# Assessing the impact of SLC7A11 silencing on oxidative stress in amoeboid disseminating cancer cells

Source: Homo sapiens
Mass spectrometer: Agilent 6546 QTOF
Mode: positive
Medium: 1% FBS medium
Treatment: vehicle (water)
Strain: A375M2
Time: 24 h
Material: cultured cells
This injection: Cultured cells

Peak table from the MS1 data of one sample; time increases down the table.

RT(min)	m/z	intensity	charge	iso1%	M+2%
8.27	378.171	8.0e3	-	-	-
8.27	418.110	7.3e3	-	-	-
8.29	159.029	3.1e4	-	-	-
8.29	371.108	3.1e4	-	-	-
8.29	252.170	2.9e4	-	-	-
8.29	1473.358	1.9e4	-	-	-
8.29	313.084	1.7e4	-	-	-
8.29	1319.373	1.5e4	1	78	-
8.29	331.113	1.4e4	-	-	-
8.29	153.065	1.0e4	-	-	-
8.29	295.073	9.5e3	-	-	-
8.29	259.037	8.8e3	-	-	-
8.29	1385.375	8.8e3	-	-	-
8.29	129.995	8.5e3	-	-	-
8.29	890.246	8.5e3	-	-	-
8.29	114.000	8.4e3	-	-	-
8.29	433.535	8.3e3	-	-	-
8.29	313.102	7.4e3	-	-	-
8.29	108.044	7.4e3	-	-	-
8.29	268.201	6.5e3	-	-	-
8.29	266.185	6.2e3	-	-	-
8.29	112.021	5.8e3	-	-	-
8.29	332.106	5.8e3	-	-	-
8.30	376.115	2.9e4	1	20	-
8.30	169.096	2.1e4	-	-	-
8.30	1063.209	2.0e4	1	51	-
8.30	679.202	1.2e4	-	-	-
8.30	1495.336	8.7e3	1	77	79
8.30	473.088	8.5e3	-	-	-
8.30	354.164	7.1e3	-	-	-
8.30	162.022	6.1e3	-	-	-
8.30	1512.299	5.9e3	-	-	-
8.32	277.117	3.0e4	-	-	-
8.32	633.059	2.4e4	1	24	-
8.32	259.107	2.4e4	-	-	-
8.32	360.200	1.8e4	-	-	-
8.32	326.077	9.4e3	-	-	-
8.32	561.194	8.6e3	-	-	-
8.32	1217.191	7.4e3	-	-	-
8.34	118.920	3.2e4	-	-	-
8.34	477.100	2.2e4	-	-	-
8.34	247.074	2.1e4	-	-	-
8.34	631.074	1.9e4	1	38	-
8.34	768.533	1.8e4	1	56	-
8.34	653.061	1.5e4	-	-	-
8.34	294.105	1.4e4	-	-	-
8.34	184.005	1.4e4	-	-	-
8.34	669.026	1.4e4	-	-	-
8.34	197.989	1.3e4	-	-	-
8.34	198.940	1.2e4	-	-	-
8.34	1101.154	1.0e4	1	47	-
8.34	213.535	1.0e4	-	-	-
8.34	329.076	9.5e3	-	-	-
8.34	1085.189	9.4e3	1	60	39
8.34	174.021	9.3e3	-	-	-
8.34	684.995	9.0e3	-	-	-
8.34	263.099	8.7e3	-	-	-
8.34	649.047	8.0e3	-	-	-
8.34	132.011	7.8e3	-	-	-
8.34	655.040	6.9e3	-	-	-
8.34	925.192	6.4e3	-	-	-
8.34	1117.122	6.2e3	-	-	-
8.34	398.098	6.1e3	-	-	-
8.35	909.227	1.3e4	-	-	-
8.35	537.183	1.2e4	-	-	-
8.35	339.201	1.2e4	-	-	-
8.35	510.174	1.0e4	-	-	-
8.35	458.119	9.6e3	-	-	-
8.35	410.097	9.2e3	-	-	-
8.35	374.118	6.1e3	-	-	-
8.37	1080.179	1.2e4	1	46	-
8.37	433.425	9.1e3	-	-	-
8.37	463.192	7.7e3	-	-	-
8.37	1321.368	6.9e3	-	-	-
8.37	458.130	6.8e3	-	-	-
8.39	202.052	3.7e4	-	-	-
8.39	184.042	3.4e4	-	-	-
8.39	130.049	2.8e4	-	-	-
8.39	127.062	2.6e4	-	-	-
8.39	160.022	2.2e4	-	-	-
8.39	230.047	1.9e4	-	-	-
8.39	128.034	1.8e4	-	-	-
8.39	340.094	1.8e4	-	-	-
8.39	160.042	1.6e4	-	-	-
8.39	259.073	1.5e4	-	-	-
8.39	1335.341	1.4e4	1	63	33
8.39	1297.894	1.4e4	-	-	-
8.39	433.461	1.3e4	3	50	-
8.39	433.486	1.1e4	-	-	-
8.39	1514.963	1.1e4	-	-	-
8.39	433.437	1.1e4	3	46	-
8.39	129.065	9.9e3	-	-	-
8.39	433.510	9.2e3	3	52	-
8.39	233.058	9.1e3	-	-	-
8.39	1385.877	9.1e3	2	131	-
8.39	372.102	9.1e3	-	-	-
8.39	185.037	8.1e3	-	-	-
8.39	187.053	7.8e3	-	-	-
8.39	181.060	7.8e3	-	-	-
8.39	1065.214	6.6e3	-	-	-
8.39	1308.378	6.6e3	-	-	-
8.39	361.114	5.9e3	-	-	-
8.39	1396.864	5.7e3	-	-	-
8.39	433.665	5.5e3	-	-	-
8.40	433.383	2.8e4	-	-	-
8.40	1473.359	2.3e4	1	67	39
8.40	258.090	1.8e4	-	-	-
8.40	866.327	1.5e4	-	-	-
8.40	142.031	1.5e4	-	-	-
8.40	905.213	1.0e4	-	-	-
8.40	1043.230	9.2e3	-	-	-
8.40	183.058	8.0e3	-	-	-
8.40	231.042	7.8e3	-	-	-
8.40	372.111	7.6e3	-	-	-
8.40	433.587	7.1e3	-	-	-
8.40	145.060	6.8e3	-	-	-
8.40	179.048	6.6e3	-	-	-
8.40	213.068	6.5e3	-	-	-
8.40	110.059	6.2e3	-	-	-
8.40	1321.386	6.0e3	-	-	-
8.40	229.063	5.8e3	-	-	-
8.42	1079.176	2.3e4	-	-	-
8.42	369.211	2.2e4	1	25	-
8.42	521.306	1.9e4	1	28	-
8.42	472.089	1.6e4	-	-	-
8.42	1511.304	1.0e4	1	68	40
8.42	438.092	1.0e4	1	38	-
8.44	198.072	2.5e4	-	-	-
8.44	144.065	1.1e4	-	-	-
8.44	1255.138	7.5e3	-	-	-
8.44	476.210	7.4e3	-	-	-
8.45	477.100	2.6e4	-	-	-
8.45	396.258	2.5e4	1	16	-
8.45	653.061	1.8e4	-	-	-
8.45	823.009	1.6e4	1	23	-
8.45	669.026	1.6e4	1	26	-
8.45	362.757	1.2e4	-	-	-
8.45	844.989	9.7e3	-	-	-
8.45	807.039	8.7e3	-	-	-
8.45	675.043	6.9e3	-	-	-
8.45	866.971	6.5e3	-	-	-
8.45	829.024	6.5e3	-	-	-
8.45	257.055	6.1e3	-	-	-
8.45	860.956	5.7e3	-	-	-
8.45	493.067	5.7e3	-	-	-
8.47	499.082	7.3e3	-	-	-
8.47	691.008	6.3e3	-	-	-
8.49	228.923	8.7e3	-	-	-
8.49	158.968	7.9e3	-	-	-
8.49	262.144	7.4e3	-	-	-
8.49	239.148	7.1e3	-	-	-
8.49	244.063	6.0e3	-	-	-
8.49	198.917	5.9e3	-	-	-
8.50	321.150	1.2e4	1	20	-
8.50	397.304	1.1e4	-	-	-
8.50	117.931	8.4e3	-	-	-
8.50	230.889	6.6e3	-	-	-
8.50	118.927	6.2e3	-	-	-
8.50	218.909	6.0e3	-	-	-
8.50	505.338	5.9e3	-	-	-
8.50	565.322	5.9e3	-	-	-
8.52	235.118	3.1e4	1	13	-
8.52	102.091	2.8e4	1	8	-
8.52	123.116	2.1e4	-	-	-
8.52	428.827	1.8e4	-	-	-
8.52	469.361	1.6e4	1	28	-
8.52	119.035	1.5e4	-	-	-
8.52	768.534	1.4e4	1	41	-
8.52	374.903	1.4e4	-	-	-
8.52	327.153	1.4e4	-	-	-
8.52	302.891	1.3e4	-	-	-
8.52	140.949	1.3e4	-	-	-
8.52	286.200	8.3e3	-	-	-
8.52	396.884	5.9e3	-	-	-
8.54	218.939	3.0e4	-	-	-
8.54	102.942	7.6e3	-	-	-
8.54	360.016	7.5e3	-	-	-
8.55	229.153	2.1e4	-	-	-
8.55	286.175	2.0e4	-	-	-
8.55	275.159	1.8e4	-	-	-
8.55	209.127	1.3e4	-	-	-
8.55	109.943	9.7e3	-	-	-
8.55	453.280	8.7e3	-	-	-
8.55	188.091	6.5e3	-	-	-
8.57	246.933	2.7e4	-	-	-
8.57	116.941	2.4e4	-	-	-
8.57	200.928	1.5e4	-	-	-
8.57	278.905	1.2e4	-	-	-
8.57	126.127	6.8e3	-	-	-
8.57	146.972	5.7e3	-	-	-
8.59	295.092	1.1e4	-	-	-
8.59	218.888	8.9e3	-	-	-
8.59	218.066	6.8e3	-	-	-
8.59	282.892	6.5e3	-	-	-
8.60	102.925	2.6e4	-	-	-
8.60	180.929	1.7e4	1	18	25
8.60	828.084	1.6e4	3	83	-
8.60	629.398	1.5e4	1	45	-
8.60	709.933	1.3e4	-	-	-
8.60	827.919	1.1e4	3	147	-
